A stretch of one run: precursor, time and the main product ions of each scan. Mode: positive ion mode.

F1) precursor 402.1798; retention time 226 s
strong (>30%): 98.9831 221.1190 222.0400 224.9970 226.0400 239.0571 240.0401 296.1411 300.0240 314.0370
medium (5-30%): 72.9180 100.0380 148.9080 167.0490 171.0600 184.9530 226.9991 295.0510

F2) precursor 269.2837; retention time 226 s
strong (>30%): 99.1060
medium (5-30%): 54.9411 57.0290 68.9900 81.0340 82.9970 97.0120
weak (<5%): 71.0150 85.0241 95.0430 111.1520 123.0480 125.1541 149.0810 153.1030 213.0771 233.0890 250.9530

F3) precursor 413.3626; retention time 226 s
strong (>30%): 71.0531 85.1191 101.0520 111.1080 146.9140 204.1341 213.0290 245.0930 268.7200 301.0500 395.2210
medium (5-30%): 57.0140 57.9700 125.1640 139.0510 142.1410 189.1820 269.2400

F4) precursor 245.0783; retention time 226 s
strong (>30%): 55.0051 83.0010 84.0360 98.9781 144.9610 160.9561 162.9750 204.0080 217.0730 221.9300 222.2370
medium (5-30%): 56.9550 81.0280 132.9510 171.1250 174.9490 189.1320 219.0090

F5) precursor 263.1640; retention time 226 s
strong (>30%): 57.0280 80.9750 95.0240 104.9681 109.0940 121.0821 134.9301 144.8341 148.9431 175.1410 203.1350 216.8451 227.0701 245.2400 246.0730
medium (5-30%): 82.9581 101.0280 177.1591

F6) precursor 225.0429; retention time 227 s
strong (>30%): 54.9821 83.0851
medium (5-30%): 72.9851 209.1280
weak (<5%): 56.9591 69.0460 81.0640 85.0220 90.9420 95.0751 97.1330 107.0620 109.1110 121.0820 123.1400 125.1250 135.1050 149.1230

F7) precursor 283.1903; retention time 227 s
strong (>30%): 88.0520 142.0621
medium (5-30%): 54.9021

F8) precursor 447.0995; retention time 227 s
strong (>30%): 99.0571 149.0410 361.0480
medium (5-30%): 56.9650 70.9881 73.0230 91.0450 93.0610 100.0880 151.1090 167.0300 227.0610 241.0110 327.0450 343.0001 358.9940 360.2260 447.1040

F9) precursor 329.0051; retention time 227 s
strong (>30%): 91.0520 99.0000 149.0260
medium (5-30%): 101.0091 116.0710 155.0280 175.9021 188.1810 220.9581 223.0541 224.9621 226.9040 230.8240 240.8451 249.1111 267.0401 277.2700 279.9041

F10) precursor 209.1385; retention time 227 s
strong (>30%): 56.9530 125.0640 135.0800 153.1051 193.1380
medium (5-30%): 54.9560 68.9950 83.0431 93.1311 97.0160 107.1180 109.1150 111.1450 123.0520 137.0040 151.1140 167.1010 194.1391

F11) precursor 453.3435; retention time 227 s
strong (>30%): 379.1830 435.2680
medium (5-30%): 115.0690 139.9520 182.1760 185.1910 207.1820 210.2341 233.1310 289.2431 299.3331 322.8881 343.0420 346.7470 353.2080 365.3530 369.2291 389.6530

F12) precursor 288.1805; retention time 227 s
strong (>30%): 69.0310 70.0780 95.1020 96.9311 99.0400 100.0610 110.9660 119.1431 123.1050 124.9821 134.9640 149.0070 162.1050 174.0741 228.0860 234.9270 253.1470 271.2851

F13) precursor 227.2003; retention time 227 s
strong (>30%): 54.9691 55.9350 83.0470 84.0970
medium (5-30%): 56.9341 59.9021 66.9390 70.9880 73.0110 80.9820 84.9871 87.9620 95.0330 107.9491 109.0120 182.0290 200.1300 210.0971

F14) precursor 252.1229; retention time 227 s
strong (>30%): 58.9240 59.9231 101.0560 228.8440 235.1430
medium (5-30%): 56.9060 86.9750 98.9761 119.9411 149.0651 149.8610 150.9461 152.1501 179.8450 195.9501 210.1391 224.0141 234.0381

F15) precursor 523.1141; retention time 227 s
strong (>30%): 108.0421
medium (5-30%): 150.9070 164.1180 222.9920 225.0840 238.7820 294.8000 360.1481 378.0181 412.1310 419.0680 427.0811 428.9280 435.0331 454.8690 490.2560 505.1690 505.8810

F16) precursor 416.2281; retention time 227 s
strong (>30%): 119.0740 120.0461 345.9240
medium (5-30%): 70.9721 72.9720 74.0090 85.0920 91.0811 111.0011 129.0450 216.0400 302.2130
weak (<5%): 100.9930 121.0360 179.1900 202.2171 363.2490 398.1010

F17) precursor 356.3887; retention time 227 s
strong (>30%): 57.0140 73.0171 91.0441 286.0431
medium (5-30%): 66.9831 71.1010 74.0201 74.9440 92.0191 96.9890 107.9660 160.9810 177.1941 249.0240 269.8260 285.1050 296.1360 338.1091

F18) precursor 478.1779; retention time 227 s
strong (>30%): 148.9790 166.9760 221.0941 223.0560 225.0080 227.0530 239.0060 241.1080 297.0970 299.0171 300.9510 371.1461
medium (5-30%): 150.9440 168.9720 240.0410 295.0891 299.9920 357.0350

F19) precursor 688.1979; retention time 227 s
strong (>30%): 73.0470 91.0380 186.9411 226.0991 226.7661 280.9790 286.9120 298.1511 357.1460 361.0211 429.9450 431.0300 433.2340
medium (5-30%): 343.0121 355.8920 361.8500 431.9040 597.8370

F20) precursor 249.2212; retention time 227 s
strong (>30%): 57.0040 118.0270 161.0430 193.0610 231.0270
medium (5-30%): 58.9170 86.0971 95.0830 105.1011 109.0640 121.0590 123.1200 133.0990 137.0740 149.0970 164.9620 213.0720 221.0651

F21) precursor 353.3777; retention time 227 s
strong (>30%): 56.9021 68.9771 83.0040 99.0881 108.9460 122.9771 124.9981 148.9621 167.9830 335.1570
medium (5-30%): 70.9480 84.9940 100.0920 189.0241 199.0170 208.9680 229.2511 239.2021

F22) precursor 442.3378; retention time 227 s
strong (>30%): 58.9360 99.0311 100.0000 353.2340
medium (5-30%): 71.0211 87.0510 103.0190 163.0080 183.1540 258.0580 285.1840 301.0330 314.1120 335.3740 347.1930 352.7020 388.9810 424.2301

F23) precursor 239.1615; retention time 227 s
strong (>30%): 44.9111 57.0170 72.9651 89.0070 91.0001 105.0721 221.1030
medium (5-30%): 68.9631 80.9890 83.0311 95.0780 109.0980 121.1100 123.0890 149.0080 160.8101 163.1200 179.2311

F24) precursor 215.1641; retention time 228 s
strong (>30%): 100.0440 120.9890
medium (5-30%): 54.9440 56.9811 68.9930 70.9670 81.0350 83.0231 95.1301 97.0620 99.1331 105.0870 109.1001 123.0780 127.0860 169.1290 180.1350 197.1810

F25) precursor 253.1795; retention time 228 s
strong (>30%): 56.9580 57.9400 70.9700 85.9981 86.9481 93.0480 95.0560 97.0100 98.8970 105.0830 119.0721 123.0250 145.0150 160.9950 172.1650 208.0971 230.1461 236.0251

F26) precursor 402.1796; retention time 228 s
strong (>30%): 56.9750 70.9590 73.0430 127.0121 149.0400 163.9671 222.0660 223.1170 227.0221 228.1350 242.1730 296.1150 297.0990 298.1660 300.0511 302.1290
medium (5-30%): 99.0840 301.1341

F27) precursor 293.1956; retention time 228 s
strong (>30%): 57.0601 101.1260 114.9841 157.0190 161.0921 171.2210 221.2310 238.0621
medium (5-30%): 58.9800 68.9170 70.9180 124.9080 149.0711 163.9410 202.9651 213.1570 217.2740 276.3360

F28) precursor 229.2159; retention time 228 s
strong (>30%): 100.1080
medium (5-30%): 54.8951 68.9651 108.0500 114.0860 115.0830 151.0141
weak (<5%): 56.9890 80.9980 94.9470 97.0730 101.1260 105.0230 108.9601 123.1250 141.9730 145.0160 147.0910

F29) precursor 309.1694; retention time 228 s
strong (>30%): 58.8881
medium (5-30%): 56.9800 117.0841 123.0250
weak (<5%): 70.9240 80.9720 83.0600 91.0651 110.9970 112.9381 135.0710 137.0310 178.9460 235.2901 245.1820 249.2601 262.9550 291.1470

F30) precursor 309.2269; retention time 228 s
strong (>30%): 221.0370 224.9760 239.0760
medium (5-30%): 56.9280 72.9470 91.0900 227.0180
weak (<5%): 69.0250 71.0880 83.0620 85.0970 94.9950 111.0571 123.0510 167.0510 255.1570 275.3100 293.0981

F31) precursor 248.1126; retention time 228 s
strong (>30%): 54.9820 56.8950 70.9480 99.0211 107.9350 129.0211 130.0841 131.1250 147.0501 149.8861 166.9070 176.0750 177.1730 204.1830 206.1750 224.2060 224.9341 229.9590

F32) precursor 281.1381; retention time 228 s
strong (>30%): 73.0601 91.0830 109.0161 149.0150 264.8600 266.9360
medium (5-30%): 68.9170 70.9480 94.9990 97.0230 110.9680 123.0531 137.1081 149.9130 150.9231 183.2121 263.3121 265.2190

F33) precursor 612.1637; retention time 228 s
strong (>30%): 355.0080 355.9120 356.9360 357.3370
medium (5-30%): 73.0610 91.0460 167.0590 221.0601 223.2140 239.0121 241.1010 284.9900 286.9030 298.6940 299.0101 299.9391 356.3340 421.0800

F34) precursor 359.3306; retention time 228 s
strong (>30%): 99.0041 100.0031
medium (5-30%): 54.9800 177.0050 226.1081 269.9780 270.2890
weak (<5%): 72.9620 91.0970 93.0410 97.0391 129.0360 207.0681 225.1130 238.2000 250.0740 269.1910 341.1771

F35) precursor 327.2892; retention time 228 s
strong (>30%): 99.0311
medium (5-30%): 85.1190 95.0031 152.0090 153.0060 174.9121 187.1570 228.0290 229.0181 233.0800 250.9460 309.0811
weak (<5%): 68.9970 82.9940 89.0860 134.9231 164.0840 170.9220

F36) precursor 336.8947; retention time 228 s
strong (>30%): 56.9560 59.0080 64.8860 87.0430 91.0280 95.1050 121.0891 123.1240 133.0791 142.0570 165.0321 195.9920 239.0280 264.7220 308.8401 310.1041 319.0030 320.0060

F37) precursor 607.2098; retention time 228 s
strong (>30%): 149.0531 166.9901 221.0150 225.0260 225.9810 239.0541 299.8590
medium (5-30%): 168.0151 222.0670 240.1211 296.0831 299.1041 301.0420 358.9850 429.8791 478.4060 519.2880 589.9620

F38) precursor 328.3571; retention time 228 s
strong (>30%): 221.0361 225.0441 239.1030
medium (5-30%): 56.9831 66.8891 69.0901 70.9850 72.9681 83.0130 84.9890 88.9580 90.9491 98.9500 111.1450 154.0521 230.0531 234.0540
weak (<5%): 100.1300

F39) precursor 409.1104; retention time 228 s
strong (>30%): 71.0881 184.7780 187.0410 229.0960 229.8821 249.7430 271.0540 272.1960 321.9180 364.0720
medium (5-30%): 100.9250 115.0230 162.9161 197.1001 317.9730 327.7860 369.1400 394.0280

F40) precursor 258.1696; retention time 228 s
strong (>30%): 56.9801 85.9670 101.0880 110.9860 129.0810 158.8501 185.1520 215.0060 241.0581
medium (5-30%): 54.9560 99.0560 114.0790 144.9441 156.9401 167.0140 175.1260 203.0050 213.0351

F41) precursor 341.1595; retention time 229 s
strong (>30%): 73.0461 90.9941 99.0301
medium (5-30%): 325.0230
weak (<5%): 69.0161 74.9840 81.0370 101.0470 111.0871 165.0461 188.9170 209.8611 225.1320 229.1471 253.2350 269.1120 285.1030 322.8191

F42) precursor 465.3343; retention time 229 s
strong (>30%): 362.0760
medium (5-30%): 90.9290 167.9710 173.1240 190.9081 220.9830 225.1040 254.7780 270.2090 301.7701 337.1100 343.7310 344.2020 358.7710 360.1330 361.0031 431.9580 432.3370

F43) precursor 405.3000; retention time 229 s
strong (>30%): 71.0630 148.9700 223.1051 226.0810 227.0810
medium (5-30%): 85.0770 99.0671 102.0740 167.0181 168.9570 224.1151 224.9760 227.9041 240.1620 241.1220 242.0761 298.2821 301.9711

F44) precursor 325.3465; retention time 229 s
strong (>30%): 54.9440 56.9340 85.1171 96.9870 111.0380 123.1300 184.9180 265.1300 307.2801
medium (5-30%): 86.0500 124.9811 139.0301 150.9700 161.0601 162.9641 186.1760 213.0560 267.3070

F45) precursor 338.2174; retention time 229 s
strong (>30%): 101.1250
medium (5-30%): 59.0410 69.0311 85.0640 87.0220 90.9321 110.8840 142.9700 159.1901 171.0620 179.9760 196.9810 205.8510 213.1660 215.0570 245.9371 291.8490 320.2210

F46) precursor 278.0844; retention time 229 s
strong (>30%): 59.9810 236.1200
medium (5-30%): 56.9520 108.1230 118.9451 130.8921 141.1261 159.9891 174.0140 176.1690 184.0770 190.0811 221.7790 222.0991 224.9400 231.8620 235.1960 241.8950

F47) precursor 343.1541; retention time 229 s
strong (>30%): 73.0380 91.0340 163.0460 202.0390 219.9570
medium (5-30%): 70.9751 74.9300 80.9711 92.9870 99.0320 101.0480 105.0130 115.0290 241.1081 245.0920 306.9651 324.9720 326.8630

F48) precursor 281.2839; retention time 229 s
strong (>30%): 56.9810 72.9791 91.0011 264.8590 266.8800
medium (5-30%): 81.0960 83.0950 97.0460 108.9520 123.0800 133.0650 135.0621 147.0140 148.9250 149.9990 150.9401 225.1160 263.1250

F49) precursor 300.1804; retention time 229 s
strong (>30%): 54.9290 56.9730 102.1060 133.1371 183.1150 193.1970 216.2071 264.0461 282.2521 283.0261
medium (5-30%): 112.0031 144.9450 204.9540 213.0360 223.9741 247.1801 253.7220 281.8501

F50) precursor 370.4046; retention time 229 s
strong (>30%): 148.9660 150.0380 166.9890 168.0470 299.1130 300.0280
medium (5-30%): 281.1161 282.0491 298.1941 328.0790
weak (<5%): 72.9140 73.9720 111.0951 142.0541 145.1111 147.0450 224.9370 225.9190

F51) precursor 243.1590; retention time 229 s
strong (>30%): 54.9290 81.0280 113.0680 113.9650 186.9661 202.0010 225.0570
medium (5-30%): 83.0450 85.0800 95.1190 97.0711 98.9430 145.0880 147.1471 165.1330 171.0750 201.0551 214.9790

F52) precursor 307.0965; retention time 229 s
strong (>30%): 58.9201
medium (5-30%): 90.9440 117.1360 123.1320
weak (<5%): 83.1140 95.0901 121.0230 134.9950 149.0980 151.0200 161.0850 175.1231 191.0601 213.0481 218.9230 233.2491 291.0261 292.0491

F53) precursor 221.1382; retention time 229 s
strong (>30%): 72.9400 90.9861
medium (5-30%): 95.0400 137.1330 142.9541 161.0701
weak (<5%): 56.9730 74.9110 76.9930 105.0640 109.1281 121.0380 151.0380 165.1850 175.0980 179.0720 193.0690 207.1230

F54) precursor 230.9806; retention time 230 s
strong (>30%): 57.0501 69.0050 83.0421 85.9860 95.0051 97.0820 109.0501 115.1061 129.0290 135.0360 143.1360 146.9980 159.0630 175.0211 185.1340 188.8771 202.9361 213.0580

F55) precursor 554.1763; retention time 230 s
strong (>30%): 223.0610 226.7710 240.9950 297.0310
medium (5-30%): 220.9480 225.0300 226.0490 227.1030 239.0031 239.9430 299.0311 355.2130 357.2830 370.9500 373.0130 404.9870 413.0310 536.2081

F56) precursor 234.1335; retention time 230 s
strong (>30%): 111.0630 155.0531 173.0590 217.1440
medium (5-30%): 55.0051 70.9890 82.9590 85.0991 89.0761 101.0970 128.9930 146.9770 199.0251
weak (<5%): 57.0330 162.8630 163.1900 206.0350 210.8290

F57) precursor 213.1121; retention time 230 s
strong (>30%): 57.0070 69.0960 83.1080 99.0050 109.0750 213.1151
medium (5-30%): 81.0090 94.9560 97.0640 107.1110 111.0531 125.0890 126.0200 141.0451 149.1160 153.0280 157.0500 195.0780

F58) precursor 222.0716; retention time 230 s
strong (>30%): 73.0540 74.0630 90.9680 92.0351 204.0940 222.0681
medium (5-30%): 94.9491
weak (<5%): 74.9290 95.9861 99.9141 100.9240 105.9740 109.1131 140.0520 149.9321 151.0650 162.0260 194.2190

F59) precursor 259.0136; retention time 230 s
strong (>30%): 86.0421 99.0181 101.0930 110.9990 129.0120 149.0621 158.9961 160.9930 215.0790 217.1370
medium (5-30%): 54.9230 95.0910 175.0390 184.8021 195.0710 199.1420 213.0681 241.3020

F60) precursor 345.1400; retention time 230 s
strong (>30%): 204.0840 222.0690
medium (5-30%): 56.9510 72.0030 93.0050 99.9850 110.9381 123.1370 171.1210 229.1130 247.0700 255.0880 262.9401 285.0571 290.9270 300.9151 327.0981 328.3220

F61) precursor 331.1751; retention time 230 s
strong (>30%): 99.0291 108.0660 228.8980 270.9661
medium (5-30%): 54.9200 91.0170 92.0600 111.1401 148.9950 161.1331 177.0681 214.9930
weak (<5%): 69.0771 101.0861 117.0760 128.9660 232.1491 238.0630

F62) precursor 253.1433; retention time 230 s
strong (>30%): 57.0041 81.0210 94.9890 98.9991 123.1290 141.0370 179.0740 197.0680 228.9260
medium (5-30%): 69.0180 71.0871 83.0690 97.0580 107.0211 109.1440 132.9960 175.1650 189.1930

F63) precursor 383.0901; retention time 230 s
strong (>30%): 242.0160
medium (5-30%): 83.0411 95.0031 119.0180 126.1240 160.0071 164.8771 206.9300 211.1710 215.9701 227.0431 259.9071 309.0091 326.8580 327.2690 329.1180 337.3200 355.0451

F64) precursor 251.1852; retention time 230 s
strong (>30%): 56.9961 58.9570 59.9521 149.0150 192.9280 196.0200 233.9790 235.1850
medium (5-30%): 98.9100 100.9820 110.9631 150.0321 153.8530 162.9981 164.0950 170.1380 224.1780 228.9841

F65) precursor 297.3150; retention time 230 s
strong (>30%): 54.9291 225.0980 225.9700 227.0260
medium (5-30%): 56.9440 68.9170 73.0910 81.0381 83.0570 85.0650 87.0100 91.0430 93.0740 121.0300 228.9010 279.0721 280.9020 282.9951

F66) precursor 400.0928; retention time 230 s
strong (>30%): 57.0300 88.0310 101.1040 110.9280 128.9800 198.9980 213.0450 214.8700 241.0120 259.0150 347.1480
medium (5-30%): 85.1150 86.0281 102.1251 130.1380 213.7711 287.8771 329.1171

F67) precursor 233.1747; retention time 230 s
strong (>30%): 56.9540 58.9351 68.9310 81.0060 82.9950 95.0450 104.8670 107.0670 132.8760 163.0560 172.8020 173.1330 177.1670 186.9880 205.0381 215.2210
medium (5-30%): 175.0421 194.8111

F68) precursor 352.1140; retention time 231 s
strong (>30%): 98.9850
medium (5-30%): 101.0170 282.1330
weak (<5%): 54.9090 86.9280 97.0071 115.0410 123.0040 177.0351 200.9230 211.1460 224.2011 229.1770 243.8340 260.0441 280.2220 316.0600 317.0121

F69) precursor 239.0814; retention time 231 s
strong (>30%): 44.9291 56.9451 72.9790 89.0441 91.0470 105.0431 123.0701 221.0051
medium (5-30%): 58.9470 81.0640 95.0700 97.0870 109.0980 118.9820 120.9660 133.0440 137.0830 163.0840

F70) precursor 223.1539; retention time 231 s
strong (>30%): 148.8911
medium (5-30%): 73.0620 74.9670 91.0500 93.0151 120.9980 176.9081 208.9360
weak (<5%): 44.9291 56.9570 81.0430 95.1240 107.0421 123.0440 125.0720 135.0680 165.0170 205.0750

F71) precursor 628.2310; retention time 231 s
strong (>30%): 72.9890 151.0730 221.1140 222.0590 223.0451 225.0801 227.1380 240.1501 241.1441 297.1990 298.9141 300.9140 314.9050 315.8970 355.1110 371.0301 391.9931 499.5511

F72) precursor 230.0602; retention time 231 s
strong (>30%): 100.0540 101.0460 109.0451
medium (5-30%): 54.9480 56.9360 69.0170 70.0270 89.0901 108.0530 110.9610 115.0460 134.9671 136.9710 148.0541 149.0680 184.1850 186.1850 212.1200

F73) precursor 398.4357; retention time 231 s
strong (>30%): 56.9720 71.0810 83.0370 97.0380
medium (5-30%): 64.8961 72.8860 90.8750 97.9451 190.8620 193.0620 210.9061 269.1581 281.8690 334.8080 340.1100 354.3571 358.4390 380.0060

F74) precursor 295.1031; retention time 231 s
strong (>30%): 56.9791 90.9691 93.1270 99.0041 226.1770 227.1360 228.0570 282.0750
medium (5-30%): 70.0010 74.9950 86.0170 103.0340 196.0180 226.8250 228.8990 229.7420 268.1100 283.8560

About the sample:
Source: Homo sapiens
Mass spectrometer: Orbitrap Eclipse
Preparation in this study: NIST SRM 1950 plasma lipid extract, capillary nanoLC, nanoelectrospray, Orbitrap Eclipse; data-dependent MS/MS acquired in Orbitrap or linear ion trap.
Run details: material: plasma (NIST SRM 1950 reference material); method: MS/MS in quadrupole linear ion trap
Dataset: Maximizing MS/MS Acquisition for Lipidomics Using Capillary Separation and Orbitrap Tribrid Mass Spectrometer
